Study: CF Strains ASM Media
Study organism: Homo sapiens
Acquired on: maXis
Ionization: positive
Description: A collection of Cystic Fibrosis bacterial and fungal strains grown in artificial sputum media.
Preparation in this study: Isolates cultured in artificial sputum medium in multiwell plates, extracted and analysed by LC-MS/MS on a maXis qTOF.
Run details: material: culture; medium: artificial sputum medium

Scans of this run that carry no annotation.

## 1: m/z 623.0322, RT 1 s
big peaks, above 30% of base peak: 413.9786 / 475.9911 / 477.9877 / 540.0048 / 623.0320. mid-size peaks, 5-30%: 289.9444 / 393.9704 / 455.9957 / 541.0038 / 558.0187.

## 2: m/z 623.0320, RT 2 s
big peaks, above 30% of base peak: 540.0051 / 623.0294. mid-size peaks, 5-30%: 353.9493 / 393.9682 / 413.9764 / 415.9743 / 457.9756 / 475.9935 / 477.9935 / 558.0145.

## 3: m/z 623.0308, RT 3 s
big peaks, above 30% of base peak: 413.9747 / 477.9883 / 540.0087 / 623.0307. mid-size peaks, 5-30%: 351.9571 / 393.9685 / 395.9637 / 415.9702 / 455.9803 / 475.9897.

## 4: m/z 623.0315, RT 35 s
big peaks, above 30% of base peak: 477.9893 / 540.0057 / 623.0339. mid-size peaks, 5-30%: 331.9564 / 373.9619 / 393.9704 / 415.9701 / 475.9899 / 541.0096 / 558.0190.

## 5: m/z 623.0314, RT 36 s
big peaks, above 30% of base peak: 477.9908 / 540.0071 / 623.0314. mid-size peaks, 5-30%: 289.9508 / 372.9521 / 455.9825 / 456.9981 / 475.9950 / 478.9891 / 558.0183.

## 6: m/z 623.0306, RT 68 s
big peaks, above 30% of base peak: 413.9750 / 455.9881 / 477.9885 / 540.0054 / 558.0161 / 623.0316. mid-size peaks, 5-30%: 415.9771 / 475.9862 / 478.9857 / 541.0051.

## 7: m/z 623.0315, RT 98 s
big peaks, above 30% of base peak: 455.9865 / 540.0070 / 623.0332. mid-size peaks, 5-30%: 331.9694 / 393.9693 / 415.9781 / 475.9943 / 477.9923 / 541.0113 / 558.0173.

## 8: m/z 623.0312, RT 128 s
big peaks, above 30% of base peak: 393.9712 / 475.9974 / 477.9910 / 540.0059 / 558.0180 / 623.0324. mid-size peaks, 5-30%: 287.9428 / 349.9615 / 413.9754 / 455.9827.

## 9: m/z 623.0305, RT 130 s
big peaks, above 30% of base peak: 475.9927 / 477.9908 / 540.0062 / 623.0327. mid-size peaks, 5-30%: 331.9492 / 393.9772 / 415.9724 / 455.9828 / 541.0119 / 558.0115.

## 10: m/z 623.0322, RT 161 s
big peaks, above 30% of base peak: 455.9889 / 540.0071 / 623.0336. mid-size peaks, 5-30%: 86.0667 / 289.9391 / 415.9662 / 476.0001 / 477.9920 / 541.0072 / 558.0191.

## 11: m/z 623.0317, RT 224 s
big peaks, above 30% of base peak: 540.0036 / 558.0148 / 623.0298. mid-size peaks, 5-30%: 267.1143 / 269.9320 / 289.9475 / 393.9693 / 415.9689 / 475.9901 / 477.9926.

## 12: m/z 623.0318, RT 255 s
big peaks, above 30% of base peak: 393.9685 / 455.9936 / 475.9963 / 540.0026 / 558.0192 / 623.0286. mid-size peaks, 5-30%: 351.9586 / 391.9843 / 477.9926 / 541.0028.

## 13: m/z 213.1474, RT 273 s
big peaks, above 30% of base peak: 130.0672 / 159.0682. mid-size peaks, 5-30%: 74.9302 / 111.0826 / 116.0563 / 120.0439 / 158.0617 / 172.0782 / 184.0744 / 185.0712.

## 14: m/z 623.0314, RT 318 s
big peaks, above 30% of base peak: 477.9835 / 540.0044 / 623.0331. mid-size peaks, 5-30%: 192.9747 / 331.9536 / 393.9711 / 417.9706 / 428.3240 / 455.9912 / 541.0124.

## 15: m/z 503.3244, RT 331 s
big peaks, above 30% of base peak: 244.1699 / 260.1644. mid-size peaks, 5-30%: 73.9645 / 140.0022 / 158.0632 / 221.9171 / 245.1713 / 261.1695 / 334.8847 / 346.9857.

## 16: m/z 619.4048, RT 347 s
big peaks, above 30% of base peak: 455.9860 / 475.9890 / 477.9898 / 540.0074 / 558.0203. mid-size peaks, 5-30%: 289.9390 / 331.1664 / 393.9768 / 512.0252 / 619.4022.

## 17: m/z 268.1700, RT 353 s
big peaks, above 30% of base peak: 159.0700 / 184.0739 / 210.0898. mid-size peaks, 5-30%: 77.0423 / 172.0773 / 183.0678 / 185.0782 / 196.0780 / 197.0830 / 211.0943.

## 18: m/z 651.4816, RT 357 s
big peaks, above 30% of base peak: 337.2355. mid-size peaks, 5-30%: 137.1008 / 202.1103 / 308.0530 / 338.2367 / 339.2364 / 469.0781 / 483.0917 / 497.1519 / 521.1609.

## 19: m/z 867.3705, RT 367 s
big peaks, above 30% of base peak: 453.1673. mid-size peaks, 5-30%: 437.1918 / 454.1714 / 455.1691. small peaks, below 5%: 180.8286 / 422.9391 / 436.3339 / 438.1938 / 452.7036 / 453.8622.

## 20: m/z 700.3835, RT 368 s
big peaks, above 30% of base peak: 286.1800 / 287.1833. mid-size peaks, 5-30%: 437.1897. small peaks, below 5%: 73.8773 / 160.0737 / 198.0920 / 287.1100 / 403.0451 / 438.1976 / 632.9395.

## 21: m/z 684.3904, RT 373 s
big peaks, above 30% of base peak: 270.1849 / 271.1887 / 272.1999. mid-size peaks, 5-30%: 267.0425 / 270.0688 / 273.2043 / 383.1786 / 546.1443 / 569.4481 / 622.0416.

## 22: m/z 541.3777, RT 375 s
big peaks, above 30% of base peak: 270.1855 / 272.2007. mid-size peaks, 5-30%: 271.1877 / 273.2074. small peaks, below 5%: 194.1060 / 212.1716 / 268.1745 / 272.2889 / 274.2111 / 406.9098.

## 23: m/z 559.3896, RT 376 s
big peaks, above 30% of base peak: 270.1875 / 272.2003 / 288.1964. mid-size peaks, 5-30%: 207.1490 / 273.2048 / 288.2293 / 289.1979 / 289.2573 / 290.2013 / 294.1803.

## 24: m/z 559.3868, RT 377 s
big peaks, above 30% of base peak: 270.1842 / 272.2012 / 288.1967. mid-size peaks, 5-30%: 271.1881 / 273.2031 / 274.2062 / 287.8443 / 289.1988 / 290.2014 / 310.1707.

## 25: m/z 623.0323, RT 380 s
big peaks, above 30% of base peak: 455.9931 / 477.9908 / 540.0032 / 558.0142 / 623.0288. mid-size peaks, 5-30%: 247.9328 / 396.9741 / 415.9643 / 475.9878 / 516.2979.

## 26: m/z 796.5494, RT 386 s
big peaks, above 30% of base peak: 177.0290 / 451.1738 / 571.0477 / 796.5443. mid-size peaks, 5-30%: 217.1369 / 240.9248 / 252.9755 / 494.8979 / 518.4818 / 681.0557.

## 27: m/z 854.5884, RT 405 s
big peaks, above 30% of base peak: 104.1100 / 236.1754 / 276.0076 / 469.2373 / 497.1208 / 504.3312 / 529.1600 / 619.8109 / 709.3102 / 854.5927.

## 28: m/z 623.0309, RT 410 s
big peaks, above 30% of base peak: 477.9881 / 540.0043 / 623.0328. mid-size peaks, 5-30%: 262.0764 / 393.9615 / 413.9685 / 415.9635 / 455.9879 / 475.9952 / 558.0168.

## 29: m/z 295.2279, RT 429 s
big peaks, above 30% of base peak: 161.0968 / 172.0759 / 184.0765. mid-size peaks, 5-30%: 83.0489 / 119.0888 / 158.0606 / 159.0676 / 168.0860 / 182.0927 / 185.0854.

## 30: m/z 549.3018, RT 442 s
big peaks, above 30% of base peak: 104.9961 / 233.1107 / 379.1712 / 380.1745. mid-size peaks, 5-30%: 128.0793 / 149.0196 / 215.1068 / 234.1181 / 261.1411 / 397.1769.

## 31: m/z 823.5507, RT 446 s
big peaks, above 30% of base peak: 527.3180 / 528.3194. mid-size peaks, 5-30%: 69.9350 / 116.0711 / 171.1437 / 184.1207 / 186.0787 / 357.1906 / 529.3201 / 530.3193.

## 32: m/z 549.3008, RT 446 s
big peaks, above 30% of base peak: 379.1703. mid-size peaks, 5-30%: 104.1079 / 104.9929 / 181.0452 / 233.1123 / 380.1720 / 381.1748 / 405.3589 / 444.3177 / 549.2997.

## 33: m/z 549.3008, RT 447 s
big peaks, above 30% of base peak: 379.1687. mid-size peaks, 5-30%: 104.9968 / 164.9314 / 211.1246 / 215.1072 / 233.1106 / 267.1531 / 380.1772 / 380.2155 / 549.3008.

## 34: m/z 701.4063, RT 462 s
big peaks, above 30% of base peak: 184.0747 / 701.4083. mid-size peaks, 5-30%: 264.2652 / 315.1058 / 356.2037 / 357.1986 / 409.2886 / 411.2992 / 503.2542 / 555.3621.

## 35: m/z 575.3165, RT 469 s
big peaks, above 30% of base peak: 379.1707 / 380.1726. mid-size peaks, 5-30%: 186.9370 / 197.9944 / 233.1154 / 250.1889 / 350.1221 / 381.1780 / 573.3790 / 575.3132.

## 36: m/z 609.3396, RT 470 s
big peaks, above 30% of base peak: 609.3395. mid-size peaks, 5-30%: 141.0628 / 158.9995 / 234.2370 / 265.1592 / 296.1342 / 339.2979 / 344.2258 / 363.2125 / 379.1736.

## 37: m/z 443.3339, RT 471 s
big peaks, above 30% of base peak: 443.3355. mid-size peaks, 5-30%: 109.1076 / 137.1360 / 156.0705 / 175.1171 / 191.0251 / 198.9159 / 258.9744 / 284.2671 / 286.1827.

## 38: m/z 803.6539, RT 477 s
big peaks, above 30% of base peak: 184.0740. mid-size peaks, 5-30%: 125.0045 / 136.1644 / 185.0738 / 206.1231 / 264.2647 / 356.3532 / 401.2554 / 500.7483 / 661.6087.

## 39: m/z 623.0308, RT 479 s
big peaks, above 30% of base peak: 475.9880 / 477.9921 / 540.0027 / 623.0262. mid-size peaks, 5-30%: 265.2719 / 384.9550 / 413.9764 / 479.9680 / 542.0269 / 558.0176.

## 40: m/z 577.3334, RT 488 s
big peaks, above 30% of base peak: 379.1704. mid-size peaks, 5-30%: 104.9902 / 233.1141 / 320.2471 / 321.2368 / 380.1711 / 381.1666 / 407.1986 / 408.2062 / 577.3343.

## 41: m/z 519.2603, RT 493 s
big peaks, above 30% of base peak: 519.2598. mid-size peaks, 5-30%: 89.0021 / 98.9824 / 112.1158 / 205.1227 / 257.0358 / 291.0689 / 307.1222 / 401.0366 / 516.3572.

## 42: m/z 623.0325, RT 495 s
big peaks, above 30% of base peak: 264.2720 / 265.2725 / 455.9899 / 477.9886 / 540.0064 / 558.0171 / 623.0361. mid-size peaks, 5-30%: 233.9783 / 286.1759 / 393.9731.

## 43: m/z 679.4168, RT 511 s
big peaks, above 30% of base peak: 679.4185. mid-size peaks, 5-30%: 186.0844 / 324.1906 / 338.2255 / 448.0513 / 495.2651 / 496.2682 / 518.4889 / 616.0016 / 677.4070.

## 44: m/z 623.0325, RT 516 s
big peaks, above 30% of base peak: 264.2686 / 265.2722 / 415.9838 / 475.9906 / 540.0063 / 558.0234 / 623.0266. mid-size peaks, 5-30%: 153.0873 / 413.9756 / 477.9899.

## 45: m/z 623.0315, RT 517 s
big peaks, above 30% of base peak: 125.9955 / 264.2665 / 311.9414 / 351.9616 / 379.2512 / 477.9875 / 540.0038 / 558.0075 / 621.4311 / 623.0276.

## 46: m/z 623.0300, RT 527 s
big peaks, above 30% of base peak: 264.2684 / 540.0060 / 623.0288. mid-size peaks, 5-30%: 265.2705 / 283.2674 / 455.9842 / 466.5544 / 477.9880 / 499.0020 / 558.0204.

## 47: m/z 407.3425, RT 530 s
big peaks, above 30% of base peak: 184.0747 / 250.1747 / 407.3417. mid-size peaks, 5-30%: 85.1067 / 94.0287 / 109.1012 / 124.9979 / 264.2674 / 279.2702 / 386.0518.

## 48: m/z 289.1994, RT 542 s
big peaks, above 30% of base peak: 175.0633 / 188.0694. mid-size peaks, 5-30%: 146.0607 / 147.0685 / 176.0682 / 186.0573 / 187.0571 / 189.0781 / 202.0881 / 289.1958.

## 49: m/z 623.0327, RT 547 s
big peaks, above 30% of base peak: 264.2702 / 540.0181 / 604.6006 / 623.0319. mid-size peaks, 5-30%: 167.1162 / 184.0777 / 265.2717 / 282.2731 / 587.5944 / 597.4008.

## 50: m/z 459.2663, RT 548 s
big peaks, above 30% of base peak: 291.0779 / 347.1414 / 403.2053. mid-size peaks, 5-30%: 107.0924 / 127.0577 / 145.0497 / 146.0522 / 215.0887 / 293.0768 / 348.1425.

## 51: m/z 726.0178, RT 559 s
big peaks, above 30% of base peak: 117.0923 / 685.4332 / 686.4417. mid-size peaks, 5-30%: 103.0802 / 215.1423 / 270.7131 / 585.4976 / 665.4617 / 672.4878 / 687.4356.

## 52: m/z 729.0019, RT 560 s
big peaks, above 30% of base peak: 117.0933 / 184.0746 / 186.1259 / 685.4339 / 686.4412. mid-size peaks, 5-30%: 175.1309 / 233.1740 / 429.2767 / 687.4428 / 725.5562.

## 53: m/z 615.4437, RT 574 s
big peaks, above 30% of base peak: 615.4467. mid-size peaks, 5-30%: 115.0882 / 138.9106 / 250.0943 / 282.1444 / 284.8152 / 286.1957 / 342.2255 / 397.1686 / 443.2210.

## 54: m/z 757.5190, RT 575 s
big peaks, above 30% of base peak: 117.0943 / 175.1315 / 184.0746 / 757.5233. mid-size peaks, 5-30%: 185.0770 / 186.1237 / 233.1740 / 242.2802 / 244.1673 / 516.3167.

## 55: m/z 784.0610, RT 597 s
big peaks, above 30% of base peak: 184.0762 / 273.1849. mid-size peaks, 5-30%: 101.0960 / 108.0862 / 117.0937 / 157.1057 / 186.1228 / 203.1273 / 215.1460 / 340.7307.

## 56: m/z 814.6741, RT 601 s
big peaks, above 30% of base peak: 184.0744 / 264.2654. mid-size peaks, 5-30%: 252.2681 / 265.2715 / 282.2747 / 616.5983 / 617.6019 / 618.6114 / 634.6077 / 635.6096.

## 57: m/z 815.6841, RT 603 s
big peaks, above 30% of base peak: 184.0733 / 264.2675. mid-size peaks, 5-30%: 121.1040 / 124.1239 / 186.1224 / 250.2548 / 265.2740 / 616.6069 / 619.6158 / 634.6069.

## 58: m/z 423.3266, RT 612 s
big peaks, above 30% of base peak: 423.3253. mid-size peaks, 5-30%: 121.1149 / 125.0869 / 138.0916 / 156.0985 / 266.2962 / 329.7754 / 352.0736 / 407.3014 / 408.3011.

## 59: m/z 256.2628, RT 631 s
big peaks, above 30% of base peak: 146.0609 / 175.0627 / 186.0555. mid-size peaks, 5-30%: 96.0731 / 115.9662 / 147.0668 / 174.0607 / 187.0633 / 200.0693 / 228.1130.

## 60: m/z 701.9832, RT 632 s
big peaks, above 30% of base peak: 184.0730 / 563.5045. mid-size peaks, 5-30%: 115.0756 / 176.1466 / 206.1405 / 215.1666 / 233.1740 / 235.1559 / 260.1590 / 699.6015.
